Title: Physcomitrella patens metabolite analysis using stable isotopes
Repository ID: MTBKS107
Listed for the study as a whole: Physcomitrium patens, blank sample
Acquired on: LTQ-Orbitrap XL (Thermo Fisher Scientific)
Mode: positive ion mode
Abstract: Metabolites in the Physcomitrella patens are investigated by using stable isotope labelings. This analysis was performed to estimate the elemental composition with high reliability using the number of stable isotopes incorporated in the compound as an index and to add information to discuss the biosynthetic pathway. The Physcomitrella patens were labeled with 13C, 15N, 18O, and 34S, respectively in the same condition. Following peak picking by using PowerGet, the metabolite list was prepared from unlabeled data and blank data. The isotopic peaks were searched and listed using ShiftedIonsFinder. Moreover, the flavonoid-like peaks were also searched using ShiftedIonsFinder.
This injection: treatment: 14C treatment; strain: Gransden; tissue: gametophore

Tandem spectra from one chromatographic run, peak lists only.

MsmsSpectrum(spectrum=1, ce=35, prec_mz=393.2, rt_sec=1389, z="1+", ions={127.1: 25, 144.9: 100, 146.0: 9, 232.2: 5, 272.2: 5, 340.2: 10, 356.9: 10, 358.0: 40, 375.0: 37, 376.1: 94, 384.5: 6})

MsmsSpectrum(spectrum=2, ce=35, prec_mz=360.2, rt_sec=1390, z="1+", ions={130.1: 9, 132.1: 17, 146.1: 6, 159.2: 44, 185.1: 21, 187.1: 19, 188.2: 65, 205.2: 31, 231.2: 39, 255.2: 29, 256.1: 11, 273.2: 100, 301.2: 16, 314.3: 5})

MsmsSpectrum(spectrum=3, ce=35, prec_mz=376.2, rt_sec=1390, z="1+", ions={157.1: 5, 175.0: 13, 203.2: 8, 221.2: 9, 317.2: 100, 358.0: 5})

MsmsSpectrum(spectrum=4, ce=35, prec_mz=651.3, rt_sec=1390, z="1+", ions={498.1: 8, 605.2: 8, 615.2: 5, 633.2: 100})

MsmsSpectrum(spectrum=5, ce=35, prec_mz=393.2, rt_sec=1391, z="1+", ions={127.1: 26, 145.0: 100, 231.0: 5, 339.2: 8, 357.0: 48, 374.9: 77})

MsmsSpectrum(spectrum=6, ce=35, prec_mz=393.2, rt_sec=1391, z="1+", ions={127.1: 26, 128.1: 6, 145.0: 100, 146.1: 7, 187.2: 5, 216.1: 5, 231.9: 7, 272.1: 8, 339.5: 7, 340.2: 6, 357.1: 13, 358.0: 40, 375.0: 31, 376.0: 90, 379.2: 5, 384.6: 10})

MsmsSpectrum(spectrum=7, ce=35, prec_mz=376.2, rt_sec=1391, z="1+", ions={157.1: 4, 175.0: 14, 203.2: 7, 221.1: 8, 317.2: 100, 358.1: 4})

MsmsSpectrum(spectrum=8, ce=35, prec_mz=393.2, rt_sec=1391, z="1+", ions={127.0: 25, 128.0: 4, 145.0: 85, 146.1: 12, 341.1: 10, 349.3: 4, 357.4: 7, 358.4: 9, 359.1: 34, 375.9: 17, 377.0: 100, 380.8: 7, 385.6: 15, 386.3: 10})

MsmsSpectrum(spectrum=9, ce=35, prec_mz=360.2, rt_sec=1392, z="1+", ions={114.1: 5, 118.1: 4, 130.0: 12, 132.2: 13, 146.1: 6, 159.1: 46, 185.1: 15, 187.2: 26, 188.1: 67, 200.2: 4, 205.1: 28, 213.2: 6, 226.1: 8, 231.1: 36, 255.2: 35, 256.2: 30, 273.2: 100, 301.1: 17, 314.3: 7, 342.2: 8})

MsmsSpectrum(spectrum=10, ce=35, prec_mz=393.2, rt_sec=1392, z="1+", ions={127.0: 24, 144.9: 100, 231.0: 5, 338.9: 7, 356.9: 41, 374.8: 71})

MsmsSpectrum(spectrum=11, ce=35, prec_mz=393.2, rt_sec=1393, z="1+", ions={127.0: 18, 145.0: 100, 146.0: 10, 174.3: 4, 232.1: 7, 272.2: 6, 340.1: 8, 357.1: 15, 358.0: 46, 375.0: 31, 376.1: 87, 379.4: 6, 384.8: 6})

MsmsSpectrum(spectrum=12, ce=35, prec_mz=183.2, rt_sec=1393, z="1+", ions={74.1: 13, 75.1: 7, 101.1: 100, 102.1: 96})
